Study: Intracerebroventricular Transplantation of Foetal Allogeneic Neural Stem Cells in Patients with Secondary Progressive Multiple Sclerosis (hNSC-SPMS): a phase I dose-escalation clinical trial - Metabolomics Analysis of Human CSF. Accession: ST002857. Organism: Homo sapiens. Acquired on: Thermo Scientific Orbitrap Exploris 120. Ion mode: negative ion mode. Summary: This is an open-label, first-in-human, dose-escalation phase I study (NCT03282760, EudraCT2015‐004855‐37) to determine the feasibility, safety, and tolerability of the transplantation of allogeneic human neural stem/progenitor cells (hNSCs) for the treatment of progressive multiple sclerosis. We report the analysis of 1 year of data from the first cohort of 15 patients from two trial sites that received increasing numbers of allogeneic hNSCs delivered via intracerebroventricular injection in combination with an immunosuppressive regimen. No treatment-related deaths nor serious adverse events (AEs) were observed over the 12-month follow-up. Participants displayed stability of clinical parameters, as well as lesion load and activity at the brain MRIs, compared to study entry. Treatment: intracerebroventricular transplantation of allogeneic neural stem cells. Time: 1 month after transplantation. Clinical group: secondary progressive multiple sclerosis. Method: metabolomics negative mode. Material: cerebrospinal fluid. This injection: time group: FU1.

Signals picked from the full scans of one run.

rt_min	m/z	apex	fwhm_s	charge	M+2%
3.66	351.203	2.7e5	5	-	-
3.66	861.074	2.6e5	2	1	82
3.66	732.067	2.5e5	1	-	-
3.66	92.022	2.1e5	2	-	-
3.66	835.132	2.0e5	3	1	-
3.66	520.394	1.7e5	3	-	-
3.66	653.089	1.7e5	1	-	-
3.66	842.592	1.3e5	3	1	-
3.66	253.217	1.2e5	3	-	-
3.66	71.014	7.8e4	2	-	-
3.66	821.116	2.9e5	2	-	-
3.66	731.066	2.9e5	2	-	-
3.66	120.032	2.7e5	42	-	-
3.66	731.121	2.6e5	2	-	-
3.66	902.522	2.2e5	1	-	-
3.66	93.021	1.8e5	8	-	-
3.66	654.090	1.5e5	2	-	-
3.66	876.504	1.3e5	4	-	-
3.66	248.582	1.1e5	2	-	-
3.66	655.086	1.1e5	2	-	-
3.66	241.074	9.9e4	2	-	-
3.67	824.145	7.7e5	2	1	43
3.67	581.104	1.8e5	2	-	-
3.67	753.103	1.5e5	2	-	-
3.67	225.008	1.0e5	2	-	-
3.67	655.069	9.8e4	2	-	-
3.67	404.310	7.7e4	3	-	-
3.67	376.279	7.2e4	3	-	-
3.67	118.933	1.1e6	4	-	-
3.67	857.092	3.5e5	2	1	108
3.67	732.119	2.5e5	2	-	-
3.67	822.117	2.5e5	2	-	-
3.67	581.049	2.2e5	2	-	-
3.67	735.115	1.2e5	2	-	-
3.68	879.085	1.3e6	2	1	69
3.68	761.150	6.6e5	2	1	64
3.68	160.937	4.7e5	8	-	-
3.68	299.081	2.8e5	9	-	-
3.68	823.115	2.5e5	2	-	-
3.68	599.060	2.2e5	2	-	-
3.68	717.105	2.1e5	2	-	-
3.68	112.955	2.0e5	4	-	-
3.68	168.041	4.7e5	4	-	-
3.68	132.900	2.5e5	4	-	-
3.68	449.294	1.4e5	3	-	-
3.68	611.384	1.2e5	2	-	-
3.68	750.544	9.0e4	3	-	-
3.68	151.006	8.9e5	2	-	-
3.68	92.022	5.7e5	2	-	-
3.68	317.072	3.4e5	4	-	-
3.68	953.122	1.8e5	2	-	-
3.68	374.045	1.8e5	2	-	-
3.68	448.064	1.5e5	2	-	-
3.68	896.155	1.4e5	2	-	-
3.68	522.083	1.3e5	2	-	-
3.69	580.161	1.4e6	3	1	23
3.69	136.892	1.2e6	3	-	-
3.69	818.213	9.1e5	4	-	-
3.69	99.926	7.5e5	11	-	-
3.69	126.965	7.4e5	82	-	-
3.69	572.130	7.4e5	3	1	-
3.69	132.868	5.5e5	6	-	-
3.69	135.895	4.5e5	2	-	-
3.69	824.185	3.9e5	3	1	-
3.69	211.046	3.4e5	3	-	-
3.69	125.899	2.7e5	10	-	-
3.69	169.035	2.7e5	4	-	-
3.69	277.051	2.2e5	3	-	-
3.69	781.094	2.2e5	2	-	-
3.69	74.990	2.2e5	4	-	-
3.69	201.957	2.0e5	5	-	-
3.69	82.954	1.8e5	9	-	-
3.69	226.032	1.8e5	2	-	-
3.69	721.147	1.7e5	3	-	-
3.69	801.198	5.6e5	2	-	-
3.69	275.054	4.7e5	2	-	-
3.69	315.058	4.7e5	3	-	-
3.69	226.062	4.5e5	2	-	-
3.69	93.001	2.6e5	4	-	-
3.70	74.991	7.4e5	4	-	-
3.70	156.945	6.8e5	11	-	-
3.70	365.164	4.5e5	2	-	-
3.70	227.022	3.4e5	4	-	-
3.70	576.162	2.9e5	3	-	-
3.70	371.138	1.9e5	7	-	-
3.70	433.103	1.1e5	6	-	-
3.70	817.212	1.5e6	3	-	-
3.70	298.046	1.3e6	3	1	14
3.70	150.009	1.2e6	4	-	-
3.70	819.211	8.3e5	4	1	-
3.70	243.053	7.7e5	4	-	-
3.70	823.185	7.7e5	3	-	-
3.70	596.175	7.0e5	3	1	-
3.70	241.039	5.8e5	4	-	-
3.70	299.099	5.7e5	6	-	-
3.70	464.112	5.5e5	4	-	-
3.70	78.919	5.0e5	46	-	-
3.70	465.110	3.6e5	2	-	-
3.70	954.234	2.5e5	5	-	-
3.70	371.066	2.3e5	3	-	-
3.70	419.151	2.2e5	5	-	-
3.70	801.159	2.1e5	3	-	-
3.71	92.022	6.6e5	1	-	-
3.71	521.083	3.6e5	5	-	-
3.71	802.196	3.4e5	2	-	-
3.71	321.063	2.7e5	5	-	-
3.71	809.192	2.4e5	5	-	-
3.71	285.065	2.2e5	5	-	-
3.71	800.197	8.7e5	3	-	-
3.71	180.034	1.9e5	1	-	-
3.71	747.116	1.6e5	2	-	-
3.71	131.035	1.4e5	10	-	-
3.73	748.148	1.2e6	2	1	45
3.73	297.153	1.6e5	1	-	-
3.73	572.113	1.2e5	2	-	-
3.73	163.040	1.1e5	4	-	-
3.73	879.085	8.1e5	2	1	-
3.73	655.123	7.7e5	2	1	-
3.73	523.062	6.5e5	2	1	-
3.73	761.150	5.7e5	2	1	57
3.73	825.146	4.0e5	2	-	-
3.73	826.144	3.9e5	1	-	-
3.73	225.032	3.6e5	2	-	-
3.73	641.107	3.4e5	2	-	-
3.73	166.994	3.1e5	6	-	-
3.73	731.121	2.1e5	2	-	-
3.73	581.104	1.8e5	2	-	-
3.73	509.064	1.6e5	1	-	-
3.73	581.050	1.5e5	2	-	-
3.73	214.859	1.5e5	4	-	-
3.73	343.171	1.4e5	3	-	-
3.73	808.193	6.6e5	5	-	-
3.73	846.204	2.0e5	3	-	-
3.73	954.123	1.7e5	2	-	-
3.73	731.067	1.5e5	2	-	-
3.73	955.232	1.1e5	3	-	-
3.74	467.287	3.1e5	9	-	-
3.74	207.106	2.2e5	3	-	-
3.74	860.223	1.3e5	2	-	-
3.74	307.194	1.3e5	3	-	-
3.74	821.117	6.0e5	2	1	62
3.74	87.009	4.5e5	9	-	-
3.74	285.083	4.1e5	5	-	-
3.74	579.358	2.3e5	1	-	-
3.74	857.093	2.3e5	2	1	92
3.74	225.008	1.7e5	3	-	-
3.74	453.271	1.7e5	4	-	-
3.74	859.223	1.4e5	2	-	-
3.74	127.897	1.4e5	4	-	-
3.74	753.103	1.3e5	1	-	-
3.74	231.087	9.1e4	3	-	-
3.75	373.045	7.3e5	6	1	-
3.75	403.306	6.2e5	5	-	-
3.75	803.106	5.2e5	2	1	61
3.75	248.080	3.9e5	4	-	-
3.75	299.026	3.6e5	6	-	-
3.75	954.233	1.8e5	3	-	-
3.75	729.178	1.7e5	4	-	-
3.75	411.170	1.7e5	4	-	-
3.75	535.099	1.7e5	3	-	-
3.75	117.056	1.4e5	4	-	-
3.75	817.159	1.4e5	2	-	-
3.75	730.179	1.4e5	4	1	-
3.75	653.089	1.0e5	3	-	-
3.75	966.195	8.4e4	3	-	-
3.75	507.122	1.2e6	5	1	27
3.75	88.004	1.2e6	2	-	-
3.75	893.156	6.1e5	5	1	68
3.75	951.234	4.1e5	6	-	-
3.75	581.141	3.8e5	4	-	-
3.75	140.986	2.0e5	2	-	-
3.75	646.131	1.8e5	4	-	-
3.75	403.325	1.8e5	4	-	-
3.75	449.061	1.3e5	2	-	-
3.75	819.137	8.4e4	3	-	-
3.75	820.137	7.5e4	2	-	-
3.76	239.077	1.5e6	4	-	-
3.76	155.002	9.1e5	2	-	-
3.76	128.035	8.0e5	1	-	-
3.76	593.373	3.6e5	2	-	-
3.76	447.064	3.2e5	7	-	-
3.76	329.288	2.4e5	2	-	-
3.76	94.981	1.7e5	2	-	-
3.76	701.594	1.6e5	2	-	-
3.76	159.066	1.6e5	3	-	-
3.76	778.578	1.2e5	2	-	-
3.76	72.993	1.1e5	5	-	-
3.76	522.083	1.1e5	2	-	-
3.76	776.561	1.0e5	3	-	-
3.76	593.479	9.8e4	2	-	-
3.76	116.972	9.6e4	2	-	-
3.76	203.056	8.6e4	2	-	-
3.76	221.121	1.2e6	4	1	-
3.76	103.040	9.6e5	4	-	-
3.76	874.491	6.9e5	3	1	-
3.76	417.341	4.6e5	3	-	-
3.76	473.385	4.3e5	2	1	-
3.76	902.522	3.8e5	2	1	29
3.76	685.116	3.2e5	2	1	47
3.76	103.004	3.0e5	2	-	-
